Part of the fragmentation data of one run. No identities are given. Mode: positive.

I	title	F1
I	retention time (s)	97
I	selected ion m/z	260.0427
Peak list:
84.0463(11); 98.9752(82); 116.9838(32); 134.9978(12); 140.0018(26); 146.9615(14); 158.9970(32); 160.9996(11); 177.0085(100); 195.0173(49)
201.0229(15); 216.9894(10); 218.0260(13); 219.0309(10); 235.0559(11); 242.9892(13); 243.1279(21); 255.0368(10)
$$$$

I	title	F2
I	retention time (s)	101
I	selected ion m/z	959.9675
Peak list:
324.9039(17); 387.8653(9); 409.1025(9); 412.0414(10); 535.9417(9); 560.0161(11); 566.9783(13); 572.0139(10); 592.1501(11); 610.2845(9)
653.4240(9); 693.9650(9); 752.9763(9); 777.3673(12); 904.3217(16); 917.8002(15); 957.9752(16); 959.9705(100)
$$$$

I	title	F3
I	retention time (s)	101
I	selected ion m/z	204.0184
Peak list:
83.0795(17); 98.9718(32); 102.9654(14); 120.9791(12); 121.9641(13); 132.9632(34); 144.9792(29); 150.9683(19); 152.9680(12); 158.9752(66)
159.0021(27); 161.9964(12); 174.9647(13); 176.9828(100); 177.0079(48); 181.1189(19); 186.0402(19); 193.9902(14)
$$$$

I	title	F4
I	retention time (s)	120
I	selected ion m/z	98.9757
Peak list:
98.0705(3); 98.9748(100)
$$$$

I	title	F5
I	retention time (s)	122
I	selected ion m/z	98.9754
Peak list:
97.9543(2); 97.9705(4); 98.9760(100); 99.0930(3)
$$$$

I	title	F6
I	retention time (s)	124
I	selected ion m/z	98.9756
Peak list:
98.0596(3); 98.9750(100); 99.0418(2)
$$$$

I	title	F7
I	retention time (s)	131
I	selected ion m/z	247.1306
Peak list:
86.0970(5); 98.9773(8); 100.9993(3); 119.0351(8); 132.9589(7); 136.0620(100); 140.0005(10); 158.0094(4); 158.9758(7); 161.0123(3)
176.9846(12); 177.0103(4); 189.0047(6); 195.0186(5); 201.1219(5); 204.9796(4); 218.0393(3); 223.0141(4)
$$$$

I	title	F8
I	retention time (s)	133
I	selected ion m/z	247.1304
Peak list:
98.9763(17); 116.9841(3); 136.0622(100); 139.9994(5); 143.0048(3); 152.9697(3); 158.0149(4); 158.9761(5); 158.9972(13); 181.0305(3)
189.0098(4); 195.0185(10); 201.1256(7); 204.9799(7); 206.9753(4); 207.0202(8); 223.0205(3); 247.1264(7)
$$$$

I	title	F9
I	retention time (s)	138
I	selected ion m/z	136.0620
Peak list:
116.9882(8); 136.0606(100)
$$$$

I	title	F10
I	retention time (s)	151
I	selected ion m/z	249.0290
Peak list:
98.9771(10); 119.0390(8); 136.0620(100); 161.0197(8); 164.9673(6); 189.0039(25); 190.0081(12); 191.0223(6); 197.0117(7); 202.0325(6)
203.0048(6); 206.9857(6); 207.0190(42); 214.1205(6); 224.9872(14); 225.0353(9); 226.9523(7); 249.0279(8)
$$$$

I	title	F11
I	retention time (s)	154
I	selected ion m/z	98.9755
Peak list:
98.9754(100)
$$$$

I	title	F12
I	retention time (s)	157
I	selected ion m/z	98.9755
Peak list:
98.0597(7); 98.5102(5); 98.7491(3); 98.9258(3); 98.9752(100)
$$$$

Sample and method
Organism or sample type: Mus musculus
MS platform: Bruker impact HD (Q-TOF)
Study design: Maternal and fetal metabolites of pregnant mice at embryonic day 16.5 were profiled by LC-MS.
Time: embryonic day 16.5
Project: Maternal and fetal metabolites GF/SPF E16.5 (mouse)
